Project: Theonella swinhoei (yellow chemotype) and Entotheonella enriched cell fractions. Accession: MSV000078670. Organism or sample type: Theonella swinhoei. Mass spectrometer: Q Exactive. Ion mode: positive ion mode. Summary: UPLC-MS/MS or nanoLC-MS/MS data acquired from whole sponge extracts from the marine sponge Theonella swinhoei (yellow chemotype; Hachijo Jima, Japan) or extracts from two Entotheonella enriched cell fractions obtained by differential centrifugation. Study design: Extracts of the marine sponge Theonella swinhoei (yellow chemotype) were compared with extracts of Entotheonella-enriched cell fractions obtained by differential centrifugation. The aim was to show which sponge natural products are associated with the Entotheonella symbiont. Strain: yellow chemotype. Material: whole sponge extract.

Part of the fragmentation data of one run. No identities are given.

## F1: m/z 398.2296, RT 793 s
269.0415 19
267.1366 28
262.1296 5
243.2695 5
226.0927 22
225.0887 100
224.0818 10
171.1003 4
124.8514 5
101.0594 43
92.0361 12

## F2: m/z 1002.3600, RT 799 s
1002.3611 100
986.3470 2
985.3575 1
984.3578 2
976.3662 10
975.3664 5
974.3649 9
958.3611 3
957.3574 1
956.3501 2
948.3700 3
947.3672 1
946.3732 2
932.3762 3
931.3784 2
930.3725 3
849.2983 1
847.3026 1
819.2334 1
764.2151 2
763.2202 1
762.2151 2
738.2336 1
736.2383 2

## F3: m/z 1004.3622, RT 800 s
1004.3599 100
977.3763 13
976.3661 45
975.3635 13
949.7610 6
949.3524 10
948.3677 11
933.3663 10
932.3530 10
850.3000 9
849.2981 8
848.3137 7
765.2156 21
764.2141 37
763.2126 8
739.2280 9
738.2345 36
737.2334 10
645.1514 6
618.3045 8
509.4593 7
320.9703 6
320.1917 11
309.1696 6
302.6810 5
243.8856 5
223.1391 10
206.0320 6
193.0005 5
101.0758 5
92.0441 29
91.9438 5

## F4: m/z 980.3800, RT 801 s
731.3457 8
717.3293 30
699.3183 10
699.1898 8
685.1754 25
684.1790 10
683.1772 30
665.1664 8
657.1813 27
656.1865 12
655.1824 31
617.2668 16
604.2547 12
603.2515 56
590.2787 10
589.2736 29
576.2612 35
575.2565 100
571.2606 10
559.2625 13
558.2451 8
557.2458 36
541.2508 13
478.2045 16
460.2148 19
420.2202 9
417.2092 18
403.1938 52
402.2102 14
387.1995 14
385.1834 30
347.1111 12
321.1315 9
320.1580 9
306.1421 27
270.1213 41

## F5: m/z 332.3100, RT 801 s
296.2721 7
271.2807 6
270.2770 32
176.9876 9
98.9839 100

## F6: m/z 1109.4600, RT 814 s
799.2552 4
717.3266 25
699.3156 5
685.1763 31
684.1810 15
683.1775 34
667.1682 5
665.1667 5
657.1812 29
656.1812 5
655.1833 30
637.1757 7
604.2520 13
603.2520 55
576.2624 41
575.2568 100
559.2595 12
558.2334 6
557.2444 35
541.2493 13
506.2000 4
478.2026 13
460.2168 21
442.2025 4
420.2203 11
404.1963 6
403.1926 45
402.2102 11
387.1996 12
386.1866 4
385.1837 33
363.1058 5
347.1104 18
321.1321 10
313.2097 5
306.1429 20

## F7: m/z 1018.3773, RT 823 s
1018.3729 100
1016.3851 34
991.3715 9
990.3748 30
989.3831 18
988.3727 14
963.3859 8
962.3877 10
946.3808 7
944.3981 5
925.0653 5
863.3239 8
779.2375 6
778.2261 20
777.2324 7
776.2354 9
753.2389 7
752.2467 25
750.2479 9
735.4048 6
709.1740 6
546.3582 5
360.2221 5
320.1919 16
281.7052 4
281.0425 4
223.1407 10
122.1375 4
113.9116 4
92.0436 10

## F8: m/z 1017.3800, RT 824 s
1017.3722 100
990.3762 87
989.4052 22
988.3763 29
972.3673 20
946.3904 22
944.3793 22
863.3184 25
861.3174 26
812.2856 20
778.2276 66
776.2260 21
764.3859 22
752.2495 60
750.2427 25
618.2927 21
502.3320 28
436.1869 15
374.2388 17
360.2219 15
320.1900 20
223.1391 25
167.9783 19
157.9352 12
89.8732 13

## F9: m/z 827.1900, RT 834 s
487.1137 3
469.1028 17
403.1170 21
355.0700 22
339.0652 3
338.0651 16
337.0615 100
337.0206 3
311.0833 11
287.0714 9
271.0763 8
265.0409 11
247.0303 9
224.0346 4
223.0310 46
155.0301 9
73.0286 8

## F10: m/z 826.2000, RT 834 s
469.1016 14
403.1174 20
355.0703 20
338.0654 13
337.0613 100
311.0817 8
287.0710 8
271.0747 9
265.0412 9
247.0310 7
223.0308 40
205.0205 7
179.0419 4
155.0299 9
73.0285 7

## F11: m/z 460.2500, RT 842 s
458.3576 54
429.0859 8
427.3161 14
395.2410 8
377.2247 34
377.0593 9
359.0258 100
341.2333 26
303.1921 14
301.1750 13
285.1825 26
275.1617 8
225.0404 7
217.1557 8
206.0063 6
199.1462 6
195.0008 7
167.0535 10
155.1418 6
150.0256 6
149.0221 81
137.1312 6

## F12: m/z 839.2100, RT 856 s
599.1656 9
417.1332 16
369.0877 3
355.0727 22
338.0662 8
337.0614 100
311.0828 10
285.0915 23
277.0392 3
265.0405 8
247.0311 8
223.0308 35
205.0202 6
179.0414 3
131.0692 5
87.0441 7

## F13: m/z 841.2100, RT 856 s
599.1595 8
417.1328 13
356.0753 4
355.0717 27
339.0659 3
338.0657 14
337.0611 100
319.0507 4
311.0831 9
285.0920 23
265.0407 8
247.0303 6
224.0337 5
223.0307 39
205.0194 8
179.0410 3
131.0696 5
87.0439 6

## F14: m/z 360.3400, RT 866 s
341.3018 55
324.3042 24
298.3083 100
291.6890 14
129.8939 15
109.1008 14
108.9861 15
107.9662 65

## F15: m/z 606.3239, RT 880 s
283.2592 4
199.1141 3
198.1109 25
182.0877 9
181.0845 100
163.0737 5
153.0898 8
135.0795 13
125.0951 6
107.0854 4

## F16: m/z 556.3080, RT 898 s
296.1808 7
198.1109 33
182.0885 14
181.0845 100
135.0796 6
92.0372 9

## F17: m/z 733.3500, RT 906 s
663.9397 6
636.4453 7
593.5366 10
592.5333 39
591.5290 100
590.5169 35
589.5155 13
431.8129 6
325.2712 5
322.3040 5
313.7515 6
309.1548 9
265.2499 8

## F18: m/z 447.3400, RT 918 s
408.4557 8
359.0234 8
231.9527 7
220.8084 7
171.8699 6
169.9485 6
149.0220 100
147.0649 5
135.0793 100
129.0544 8

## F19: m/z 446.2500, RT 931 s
397.3437 12
359.0260 11
282.7068 7
200.1149 6
173.1152 5
149.0224 100
135.0795 67

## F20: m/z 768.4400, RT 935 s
723.4885 6
627.5198 16
626.5153 61
625.5114 100
605.5380 11
604.5339 57
603.5297 89
579.5194 10
578.5160 27
577.5150 57
459.2419 3
442.2357 7
441.2349 18
266.2508 5
265.2503 12
239.2341 4

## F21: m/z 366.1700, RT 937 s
366.1678 7
325.1229 21
324.1206 100
268.9138 4
239.1024 5
225.0534 19
155.8657 4
149.0225 4
139.1337 3
117.0904 5
115.0742 6

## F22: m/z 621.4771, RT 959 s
316.6888 5
310.2786 25
309.2760 100
109.1010 7
106.8506 4
105.0927 4
92.0442 18

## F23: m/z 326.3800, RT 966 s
326.3752 100
285.0069 2
174.9908 7
117.0902 2
115.0743 3
98.9838 49

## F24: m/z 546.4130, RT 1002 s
546.4119 100
516.2512 7
460.2223 5
459.7305 4
362.1544 4
194.8492 3
136.0607 18
101.0702 14
99.9150 3

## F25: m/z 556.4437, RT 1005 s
556.4430 100
158.0911 8
146.0909 25
98.9281 6
87.0443 6
74.0654 6

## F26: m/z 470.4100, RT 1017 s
470.4071 100
453.3862 1
444.1082 1
231.9846 1

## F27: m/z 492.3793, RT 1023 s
492.3792 100
440.9252 5
248.7381 5
222.0804 5
138.8656 5
104.1065 24
64.9451 4

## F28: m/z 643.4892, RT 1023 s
310.2791 26
309.2759 100
133.0849 3
109.1008 4
95.0851 5
92.0368 7
89.0595 11

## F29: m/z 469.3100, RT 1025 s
469.3085 100
445.6986 15
428.3855 68
411.1672 15
399.3614 20
327.2847 13
287.1713 18
168.0725 9
145.9545 8

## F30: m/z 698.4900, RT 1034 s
616.7515 13
475.3818 21
474.3761 100
461.3645 11
460.3597 57
456.3603 16
454.3505 13
442.3488 19
412.3416 12
276.8137 10
236.1465 20
215.9853 9
210.9240 9

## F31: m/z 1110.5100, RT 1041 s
870.7276 3
734.4634 4
729.0850 4
310.2788 13
309.2755 65
284.2637 21
283.2605 100
95.0851 6
92.0376 5
89.0593 4
83.0854 3
81.0700 4

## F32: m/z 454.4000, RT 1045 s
454.3992 100
438.3701 19
425.3732 34
282.2778 28
268.7912 18
109.1006 23
101.0594 27
93.0702 14
92.0364 22
74.9281 15
68.0157 14
59.0496 23
57.0702 14

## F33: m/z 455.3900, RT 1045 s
455.3961 100
425.3743 7
411.3576 9
297.3059 6
282.2757 11
200.0634 6
177.1176 6
175.1863 5
147.1152 9
145.0996 7
127.0685 5
101.0593 9
91.0072 4
57.0700 7

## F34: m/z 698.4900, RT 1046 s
475.3781 49
474.3743 100
460.5415 10
460.3588 95
456.3648 17
442.3499 20
413.3246 14
355.3813 9
267.2668 16
236.1472 24
216.0444 8

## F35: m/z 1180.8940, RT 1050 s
1149.9104 5
1108.3434 6
1046.2140 5
1017.4018 5
741.1839 5
694.7119 6
553.4989 5
447.7380 4
374.6597 4
310.2802 19
309.2755 100
99.9963 4
95.0851 4
92.0437 13
88.1021 4

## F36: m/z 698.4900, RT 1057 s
475.3779 43
474.3746 100
461.3593 9
460.3603 68
456.3658 34
443.3576 8
442.3477 28
413.3232 10
267.2650 8
258.8749 5
236.1476 27

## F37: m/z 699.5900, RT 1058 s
699.5925 100
653.0743 11
552.6966 8
475.3775 37
474.3754 88
462.3703 8
461.3621 13
460.3590 42
456.3652 31
442.3493 14
419.4736 8
322.3864 7
236.1461 49

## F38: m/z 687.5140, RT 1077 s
685.5661 10
461.3639 6
443.3502 7
310.2797 23
309.2758 100
307.2582 5
236.1480 6
225.7919 4
202.0894 5
133.0845 9
105.8686 5
95.0852 17

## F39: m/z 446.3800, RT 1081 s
446.3800 100
313.2682 2
172.7471 2
170.3749 2
151.5197 2
149.0224 11
144.4303 2

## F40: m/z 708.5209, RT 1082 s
615.7126 8
319.8440 6
310.2805 11
309.2763 100
307.2601 30
230.2531 7
135.1155 7
133.0845 7
